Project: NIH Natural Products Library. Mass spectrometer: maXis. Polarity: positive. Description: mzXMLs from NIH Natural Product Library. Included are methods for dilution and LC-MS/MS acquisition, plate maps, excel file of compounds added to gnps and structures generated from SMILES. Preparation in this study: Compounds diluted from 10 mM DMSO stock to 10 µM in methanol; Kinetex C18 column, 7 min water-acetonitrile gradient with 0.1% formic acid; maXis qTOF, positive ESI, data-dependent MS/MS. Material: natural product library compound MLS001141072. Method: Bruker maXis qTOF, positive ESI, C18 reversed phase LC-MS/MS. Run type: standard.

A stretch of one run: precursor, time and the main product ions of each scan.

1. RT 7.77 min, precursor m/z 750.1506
709.3781 100
711.3778 45
710.3787 42
712.3791 17
693.3450 16
695.3467 8
653.3152 5
694.3452 5
655.3238 3
521.2208 3

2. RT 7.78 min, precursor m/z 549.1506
161.0582 100
225.0747 90
489.3136 72
207.0626 59
179.0678 49
167.0714 47
433.2500 37
437.2166 35
139.0756 33
133.0650 29
377.1967 29
197.0804 26
490.3131 26
183.0661 26
378.1873 22
151.0750 20
208.0734 19
135.0392 19
134.0661 18
226.0781 18
491.3353 17
185.0823 17
206.8465 17
492.3325 17
163.0754 15
438.2212 15
439.2195 14
138.8461 14

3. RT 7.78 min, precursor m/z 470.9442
172.1141 100
116.0523 38
128.1437 21
173.1136 20
208.0677 17
218.0756 13
286.0329 13
166.0217 12
171.0341 11
268.0287 11
118.0474 10
288.0272 10
129.1433 9
105.0738 9
242.9762 9
468.4386 9
109.1002 9
174.1100 9
286.0518 9
181.0415 8
100.9510 8
195.9810 8
116.8912 8
138.0031 8
150.1144 7
114.0382 7
165.0588 7
204.0934 7

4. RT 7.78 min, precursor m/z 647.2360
291.1121 100
147.1157 98
347.1753 89
235.0492 54
441.2918 52
348.1778 31
329.1642 19
442.2828 18
189.1626 16
292.1153 15
161.1356 14
385.2265 13
490.3570 13
211.0593 12
403.2387 12
535.3149 12
592.3999 11
404.2480 10
289.0956 10
236.0641 10
302.9741 9
643.9104 9
122.0775 9
177.0441 9
159.0190 8
138.0639 8
135.0843 8
318.1793 8

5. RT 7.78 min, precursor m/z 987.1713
471.1029 100
172.1152 85
473.0999 72
472.1051 39
116.0524 31
474.1029 24
173.1177 16
128.1445 16
475.0869 15
268.0251 12
476.1030 10
286.0295 8
537.3895 7
419.2225 7
236.1804 7
175.1346 6
172.0769 6
270.0229 6
376.0416 6
490.2513 6
288.0352 6
267.9985 6
207.9758 6
418.4975 6
240.9638 5
119.9733 5
291.8806 5
368.4270 5

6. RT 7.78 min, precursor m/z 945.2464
537.3915 100
538.3903 71
227.0785 42
539.3947 28
432.1692 21
226.9449 20
431.1622 19
427.2512 18
216.9103 15
544.3743 15
942.6666 14
535.7803 13
831.6031 13
349.1304 13
538.4742 13
390.9298 13
912.0173 13
280.9708 12
362.9160 12
430.2399 12
434.2081 12
158.9616 12
173.1176 12
209.1486 12
236.9886 12
313.9323 12
172.1153 11
228.0798 11

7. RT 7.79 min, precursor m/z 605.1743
537.3876 100
538.3961 40
603.4026 20
539.3875 20
603.3706 19
603.4476 15
525.3735 12
216.0991 11
602.5708 11
226.9493 10
269.1573 10
431.2519 10
438.2820 10
349.1824 10
538.4915 10
158.9563 10
329.2250 10
184.8913 9
345.0441 9
541.6101 9
180.9799 8
198.9821 8
601.4964 8
542.3746 8
266.8927 8
299.3405 8
266.1454 8
490.2601 8

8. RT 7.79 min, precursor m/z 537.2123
369.2039 100
370.2118 30
535.3013 21
366.9272 19
371.1962 18
405.8383 15
190.1185 15
189.8908 14
364.1949 14
436.7043 14
395.2784 14
434.4837 14
112.0449 13
218.0815 13
106.9937 13
514.4501 13
240.9568 13
350.0458 13
446.4323 13
529.6110 13
132.1007 12
147.1179 12
330.7942 12
405.0728 12
425.0416 12
463.5320 12
281.1576 12
346.0172 12

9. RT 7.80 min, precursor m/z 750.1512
709.3788 100
711.3791 50
710.3791 49
693.3472 23
712.3796 20
695.3472 8
694.3533 8
713.3811 6
655.3127 3
653.3090 3

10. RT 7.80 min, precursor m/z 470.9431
172.1154 100
116.0512 24
286.0306 14
146.9779 14
175.1162 14
117.0503 12
307.0933 12
96.0720 11
161.0080 11
94.9652 11
114.8772 11
251.0370 10
118.0511 10
128.1480 10
161.0611 9
173.1147 9
259.3223 9
342.2474 9
312.8294 9
114.0382 8
108.9423 8
210.0678 8
234.0381 8
236.0336 8
306.2881 6
197.9698 5
181.8458 3

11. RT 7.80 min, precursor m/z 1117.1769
471.1038 100
473.0995 50
172.1152 36
472.1057 21
116.0523 14
537.3951 13
474.1044 10
538.3932 10
475.0942 9
286.0328 8
128.1404 6
174.1088 5
288.0330 5
268.0229 4

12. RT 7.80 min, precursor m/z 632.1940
233.0819 100
572.3857 99
629.4334 79
290.1436 77
334.1148 73
266.1371 72
251.0898 70
251.1316 63
293.1674 63
575.3481 60
308.1489 59
147.1179 54
133.0977 54
273.1426 52
184.0722 50
133.0641 48
423.9221 48
187.1771 47
141.1019 46
280.1407 46
344.1776 46
630.4191 46
181.0476 46
210.1396 46
235.1273 46
258.1409 46
359.2059 46
574.3856 46

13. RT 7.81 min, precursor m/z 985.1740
471.1047 100
172.1135 89
473.1012 73
116.0523 23
472.1103 21
173.1209 14
286.0345 13
474.1059 10
538.3978 10
288.0295 9
475.0926 9
313.1428 7
395.1566 7
175.0872 7
128.1429 7
226.9613 7
365.3581 6
268.0515 6
477.3067 6
268.0234 6
472.0078 6
480.9052 6
143.0143 5
174.1083 5
270.0301 5
398.1883 5
835.1321 5
917.6272 5

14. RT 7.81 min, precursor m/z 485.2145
483.3656 100
146.0095 93
218.1168 93
226.2034 93
482.3510 89
229.8430 68
369.1685 68
294.0780 66
368.0642 57
374.2221 50
329.1709 45
460.3750 27

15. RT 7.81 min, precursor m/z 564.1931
258.1389 100
505.3651 76
370.2498 69
504.3689 56
482.3847 53
128.0715 46
125.0643 46
322.2384 46
474.8010 46
364.0695 45
240.1951 42
306.2359 41
184.8886 40
194.1130 40
196.0395 40
309.1790 40
561.4108 39
483.4006 38
373.2794 37
393.2234 37
562.4023 37
327.3282 37
156.0662 36
212.1214 36
522.2487 36
201.0143 35
392.2449 35
452.2719 35

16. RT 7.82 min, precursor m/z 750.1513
709.3793 100
710.3838 62
711.3792 61
712.3807 22
693.3468 16
695.3463 11
694.3488 10
387.2076 5
653.3136 5
696.3402 4
713.3838 4
331.1440 4
631.4232 3

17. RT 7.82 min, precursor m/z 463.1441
351.1778 100
352.1793 55
299.7336 37
202.2524 34
407.2312 28
216.9897 27
443.4185 26
169.1084 25
362.3554 25
247.1547 23
408.2319 22
130.1613 21
404.2404 21
266.1814 20
359.1573 20
423.2712 20
239.0493 19
391.1703 19
460.9138 19
258.2787 18
416.7693 18
461.3625 18
460.3051 17
349.0936 16
394.2191 16
244.9194 14
348.1199 14
389.2831 14

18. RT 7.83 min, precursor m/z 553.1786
551.3575 100
550.6355 40
551.6339 28
495.2930 27
490.5074 25
491.3230 25
117.0678 24
213.0244 24
149.0897 23
550.3428 23
509.6901 22
210.0824 21
128.9696 21
185.0729 21
239.0582 21
244.0853 21
327.3250 21
195.0544 20
490.3109 20
139.0809 20
439.2664 20
165.0590 19
353.2784 19
432.4353 19
413.2296 19
425.2062 19
167.0724 18
251.0941 18

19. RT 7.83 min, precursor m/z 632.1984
336.2066 100
518.2769 93
458.2470 92
276.2999 88
270.1643 84
325.1644 82
629.4103 79
308.1538 78
572.3931 75
149.0654 73
233.0802 71
262.1507 71
222.0811 70
107.0684 69
217.1041 68
259.0342 65
125.1379 64
197.1420 62
235.1541 62
161.0663 61
185.9892 61
244.1367 61
385.3465 61
564.4033 61
205.0878 60
249.1331 60
286.0078 60
570.3746 60

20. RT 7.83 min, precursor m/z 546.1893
544.3676 100
544.4263 64
434.2539 60
225.0731 59
183.0648 55
165.0526 50
543.3858 48
489.3196 48
325.0890 46
243.0803 44
298.3499 40
543.4134 38
137.0587 35
118.9337 35
434.3081 35
429.3120 34
360.1809 33
223.0030 32
328.9330 32
207.0632 30
437.2108 30
476.3467 29
109.1003 29
147.0384 29
331.1257 29
192.1080 28
197.0358 28
246.9951 28

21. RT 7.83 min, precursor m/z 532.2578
143.0170 100
144.0163 25
504.5581 19
462.9157 19
161.0360 17
115.0209 16
203.1166 16
318.7825 16
529.3643 16
200.1576 15
487.3400 15
210.2238 14
301.2067 14
423.2426 14
466.3221 14
520.7993 14
455.0359 13
529.4150 13
369.2018 13
464.3132 13
530.4055 13
530.4547 13
104.9985 12
159.0092 12
314.7266 12
322.1745 12
463.2905 12
251.0405 12

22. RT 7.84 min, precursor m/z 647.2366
347.1744 100
235.0500 89
291.1127 86
441.2866 80
147.1165 62
442.2914 31
591.3972 27
348.1798 22
292.1148 21
535.3177 19
385.2315 17
161.1308 15
423.1977 14
236.0512 14
443.3023 12
148.1206 12
159.0182 11
329.1645 11
189.1667 11
177.0441 9
105.0713 9
132.0943 9
592.3917 9
403.2350 8
590.3911 8
130.0703 8
167.0671 7
133.1002 7

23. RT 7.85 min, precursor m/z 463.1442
352.1746 100
351.1750 83
353.1908 73
141.0630 52
142.0706 48
385.0570 45
224.0622 43
238.1206 43
297.0104 38
210.7896 37
117.9501 32
281.0475 31
187.1036 30
460.3155 30
277.1009 28
313.3824 27
408.2396 27
220.0937 26
196.0952 25
457.8887 25
353.0659 24
455.8085 24
406.2955 23
232.9892 22
291.2995 22
461.4818 22
382.8925 22
461.3103 21

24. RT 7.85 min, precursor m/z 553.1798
551.6378 100
550.6291 61
166.0576 58
491.3263 45
125.0204 44
551.3578 43
121.0593 41
169.0409 41
207.0670 39
138.0616 39
226.0837 39
233.1893 37
326.3100 37
136.0855 36
295.1336 36
167.0697 33
480.2333 32
550.3546 32
150.0412 31
438.4279 31
221.9341 30
300.3573 30
357.7137 30
440.2176 30
369.1992 29
179.0235 28
492.9521 28
296.3247 27

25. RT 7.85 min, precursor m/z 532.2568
143.0133 100
529.3815 26
144.0262 22
465.3336 20
217.1596 12
162.0274 12
463.2934 11
169.2066 11
248.0533 11
115.0212 11
105.0005 10
161.0225 10
369.2030 10
312.3052 10
530.2755 10
211.0266 10
530.4257 10
95.0836 9
329.2431 9
498.3935 9
145.0347 9
373.1256 9
482.3904 9
167.0671 9
527.9634 9
116.0406 8
529.3409 8
178.0891 8

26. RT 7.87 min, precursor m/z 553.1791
550.6146 100
551.3469 57
551.6276 42
260.2198 36
439.2138 36
248.1279 35
349.2039 35
136.0713 33
195.0732 33
137.0574 32
284.2658 31
440.8180 31
465.2466 31
261.7085 31
551.3983 30
185.0722 29
134.0934 28
212.1179 28
318.1598 28
471.3929 28
442.2860 27
207.0521 26
165.1607 26
166.0597 25
230.9965 24
111.0419 24
182.1031 23
202.1187 23

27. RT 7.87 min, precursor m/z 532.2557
143.0145 100
529.3628 29
530.3654 25
195.1761 22
119.0136 19
464.2940 19
529.3961 19
104.9960 18
115.0238 17
161.0291 17
529.3787 17
530.4152 17
431.1310 16
99.0065 16
269.0750 16
482.3716 16
161.0960 15
304.1107 15
345.7128 15
360.1865 15
381.3508 15
142.9327 15
133.0354 14
181.1616 14
234.9915 14
464.1910 14
144.0153 14
145.0127 14

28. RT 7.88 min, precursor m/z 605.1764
537.3903 100
538.3962 64
474.3630 25
539.4017 19
538.0656 16
537.4941 14
603.4028 14
199.0040 14
188.1090 12
389.2817 12
364.2510 12
392.9897 12
179.9955 11
264.1645 11
391.2248 11
539.9657 11
603.4980 11
319.1190 11
597.8979 11
142.9351 10
196.0529 10
213.0025 10
390.2562 10
332.7998 10
279.0850 9
211.9929 9
177.1073 9
281.0602 9

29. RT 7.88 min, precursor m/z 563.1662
561.3904 100
131.9060 53
451.2357 52
231.0963 47
314.8949 46
412.7711 41
165.0865 40
526.8376 39
219.0549 39
299.3023 39
506.3596 38
392.2443 35
537.3188 35
180.0783 34
197.0785 34
320.1794 34
151.0745 33
221.0745 33
308.2970 33
495.3039 33
198.0842 32
283.2634 32
424.9708 32
504.3431 32
179.0621 31
327.2086 31
279.0916 30
311.3133 30

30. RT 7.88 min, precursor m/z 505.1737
394.2177 100
109.1020 98
281.0902 94
427.3209 92
371.0745 83
372.1565 77
391.1943 77
95.0853 73
351.2115 73
393.2154 71
392.2128 65
500.1623 65
473.4261 62
457.3298 60
333.1215 58
503.3292 56
322.2877 54
402.2646 37
485.3575 37
232.0292 35
430.2843 27
429.0754 25
502.8946 25
263.0948 23
213.1972 10
